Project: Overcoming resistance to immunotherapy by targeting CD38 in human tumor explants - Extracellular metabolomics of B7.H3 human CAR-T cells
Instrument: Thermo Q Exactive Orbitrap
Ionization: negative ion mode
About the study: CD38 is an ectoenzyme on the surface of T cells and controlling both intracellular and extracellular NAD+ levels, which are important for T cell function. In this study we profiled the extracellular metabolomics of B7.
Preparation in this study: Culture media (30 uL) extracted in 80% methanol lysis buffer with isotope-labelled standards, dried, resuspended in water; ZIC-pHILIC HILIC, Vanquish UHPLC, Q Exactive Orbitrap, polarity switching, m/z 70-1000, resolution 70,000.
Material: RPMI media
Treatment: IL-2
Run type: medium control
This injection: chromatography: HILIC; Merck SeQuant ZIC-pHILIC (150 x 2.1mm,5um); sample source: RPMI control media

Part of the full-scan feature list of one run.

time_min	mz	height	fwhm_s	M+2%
8.52	238.006	8.8e5	11	-
8.52	343.033	7.8e5	7	-
8.52	218.051	7.6e5	20	-
8.52	268.017	6.1e5	10	-
8.52	244.948	5.3e5	9	-
8.52	371.028	4.5e5	10	-
8.52	243.069	4.3e5	14	-
8.52	316.980	3.7e5	7	-
8.54	162.839	2.2e6	10	-
8.54	160.842	2.0e6	13	-
8.54	271.066	1.9e6	8	-
8.54	266.998	1.7e6	15	-
8.54	321.044	1.3e6	10	-
8.54	307.033	1.0e6	6	-
8.54	161.026	7.7e5	11	-
8.54	201.802	6.2e5	10	-
8.54	101.004	5.4e5	7	-
8.54	233.047	5.4e5	8	-
8.54	266.930	4.6e5	13	-
8.54	163.080	4.3e5	14	-
8.54	383.026	2.9e5	7	-
8.56	262.061	2.5e6	7	-
8.56	349.038	2.4e6	9	-
8.56	313.022	1.3e6	9	-
8.56	277.037	1.1e6	13	-
8.56	369.013	1.1e6	11	-
8.56	386.089	8.9e5	7	-
8.56	343.051	6.7e5	6	-
8.56	222.980	5.6e5	11	-
8.56	222.999	5.1e5	8	-
8.56	264.932	5.0e5	11	-
8.56	304.048	4.8e5	8	-
8.56	132.900	4.6e5	14	-
8.58	293.068	2.0e6	9	-
8.58	127.003	1.8e6	7	-
8.58	247.026	1.2e6	6	-
8.58	203.036	1.2e6	7	-
8.58	355.051	8.1e5	8	-
8.58	317.031	7.8e5	5	-
8.58	325.058	6.3e5	7	-
8.58	332.042	5.0e5	7	-
8.58	135.945	4.2e5	16	-
8.58	76.763	3.8e5	8	-
8.58	350.053	3.4e5	6	-
8.60	315.092	1.7e6	7	-
8.60	363.037	1.3e6	9	-
8.60	447.061	1.3e6	5	-
8.60	290.056	1.2e6	8	-
8.60	132.868	1.0e6	20	-
8.60	477.068	9.1e5	9	-
8.60	449.074	8.4e5	20	-
8.60	247.062	7.0e5	10	-
8.60	419.066	6.6e5	6	-
8.60	83.014	5.9e5	17	-
8.60	414.084	5.1e5	6	-
8.60	292.072	3.5e5	8	-
8.62	189.040	2.4e6	11	-
8.62	220.983	1.8e6	11	-
8.62	245.043	1.3e6	10	-
8.62	129.055	1.1e6	7	-
8.62	369.120	1.0e6	8	-
8.62	185.009	1.0e6	10	-
8.62	88.004	7.1e5	9	-
8.62	433.078	5.3e5	7	-
8.62	136.877	5.2e5	10	-
8.62	391.068	4.4e5	5	-
8.62	355.094	4.3e5	5	-
8.62	362.041	3.9e5	15	-
8.64	228.993	1.3e6	7	-
8.64	279.072	1.1e6	22	-
8.64	539.122	9.5e5	6	-
8.64	494.101	7.7e5	6	-
8.64	126.031	4.1e5	13	-
8.64	247.040	3.9e5	14	-
8.64	150.886	3.6e5	6	-
8.66	262.056	1.6e6	9	-
8.66	216.050	7.3e5	11	-
8.66	190.071	5.5e5	7	-
8.66	449.028	5.2e5	7	-
8.66	263.040	4.9e5	7	-
8.66	217.082	4.1e5	9	-
8.68	280.103	2.3e6	11	-
8.68	318.010	1.6e6	10	-
8.68	275.053	1.2e6	14	-
8.68	282.033	1.1e6	11	-
8.68	128.030	9.2e5	7	-
8.68	507.055	8.1e5	7	-
8.68	245.077	8.0e5	9	-
8.68	215.066	7.7e5	9	-
8.68	307.083	4.6e5	11	-
8.70	94.925	2.4e6	30	-
8.70	145.007	1.9e6	5	-
8.70	309.046	1.5e6	8	-
8.70	129.055	1.3e6	23	-
8.70	269.087	6.2e5	14	-
8.70	95.014	4.6e5	9	-
8.70	126.019	3.7e5	6	-
8.70	72.993	3.5e5	8	-
8.70	110.899	3.4e5	9	-
8.72	228.064	1.2e6	19	-
8.72	130.889	1.0e6	9	-
8.72	203.103	7.3e5	9	-
8.72	261.072	6.7e5	11	-
8.72	405.079	5.8e5	22	-
8.72	114.027	5.3e5	7	-
8.72	230.061	5.0e5	10	-
8.72	108.902	4.4e5	11	-
8.72	158.993	3.7e5	8	-
8.73	145.060	1.1e6	17	-
8.73	112.999	8.9e5	15	-
8.73	292.103	5.4e5	10	-
8.73	157.008	3.3e5	11	-
8.75	192.066	1.5e6	19	-
8.75	144.994	7.1e5	11	-
8.75	145.032	5.8e5	5	-
8.75	112.015	5.6e5	18	-
8.75	132.886	5.4e5	8	-
8.75	156.030	4.4e5	15	-
8.75	200.019	4.0e5	10	-
8.77	291.035	1.8e6	7	-
8.77	326.064	1.8e6	11	-
8.77	332.066	1.6e6	9	-
8.77	208.934	1.5e6	13	-
8.77	72.943	1.3e6	8	-
8.77	285.025	9.8e5	13	-
8.77	217.014	9.6e5	11	-
8.77	145.023	9.0e5	8	-
8.77	178.975	8.0e5	11	-
8.77	210.931	7.2e5	9	-
8.77	366.072	5.2e5	8	-
8.77	137.024	4.7e5	9	-
8.79	158.082	2.4e6	18	-
8.79	222.991	1.6e6	9	-
8.79	128.040	1.3e6	15	-
8.79	164.839	1.2e6	6	-
8.79	198.982	9.8e5	14	-
8.79	128.039	9.1e5	16	-
8.79	162.842	8.8e5	9	-
8.79	142.051	8.3e5	44	-
8.79	130.957	6.6e5	22	-
8.79	395.095	6.4e5	7	-
8.79	857.853	4.9e5	8	-
8.81	174.045	2.1e6	9	-
8.81	214.012	8.7e5	10	-
8.81	116.035	8.4e5	29	-
8.81	361.007	7.2e5	18	-
8.81	217.118	6.4e5	11	-
8.81	112.988	5.6e5	9	-
8.83	215.009	1.6e6	14	-
8.83	233.043	1.1e6	11	-
8.83	234.061	9.0e5	19	-
8.83	178.051	8.8e5	24	-
8.83	247.045	8.3e5	29	-
8.83	110.072	8.2e5	8	-
8.83	337.040	7.9e5	5	-
8.83	114.019	7.5e5	22	-
8.83	160.025	7.5e5	19	-
8.83	125.001	5.8e5	9	-
8.83	102.019	5.6e5	17	-
8.83	153.019	4.9e5	11	-
8.83	91.740	4.3e5	38	-
8.85	215.117	2.4e6	13	-
8.85	88.040	1.8e6	8	-
8.85	215.052	1.7e6	15	-
8.85	214.947	1.6e6	17	-
8.85	187.024	1.5e6	9	-
8.85	291.071	1.4e6	11	-
8.85	155.059	1.1e6	11	-
8.85	166.009	1.1e6	15	-
8.85	237.061	1.0e6	10	-
8.85	145.033	8.8e5	7	-
8.85	217.114	8.1e5	23	-
8.85	151.026	5.8e5	23	-
8.85	96.922	5.6e5	19	-
8.87	216.943	6.2e5	16	-
8.87	127.998	4.7e5	8	-
8.87	132.030	4.1e5	10	-
8.89	212.020	1.4e6	11	-
8.89	183.006	1.2e6	11	-
8.89	130.039	1.2e6	18	-
8.89	166.038	1.2e6	8	-
8.89	154.998	1.1e6	36	-
8.89	280.049	9.3e5	13	-
8.89	190.039	8.6e5	10	-
8.89	74.940	6.3e5	13	-
8.89	137.035	5.9e5	8	-
8.91	801.834	1.7e6	8	-
8.91	123.061	1.7e6	11	-
8.91	231.051	1.3e6	14	-
8.91	70.946	1.2e6	14	-
8.91	263.096	1.1e6	16	-
8.91	162.012	8.2e5	21	-
8.91	74.024	8.0e5	11	-
8.91	176.056	7.6e5	16	-
8.91	755.977	7.6e5	9	-
8.91	391.032	6.6e5	6	-
8.91	402.085	5.2e5	7	-
8.93	215.049	2.4e6	18	-
8.93	323.061	2.2e6	34	-
8.93	292.071	2.1e6	13	-
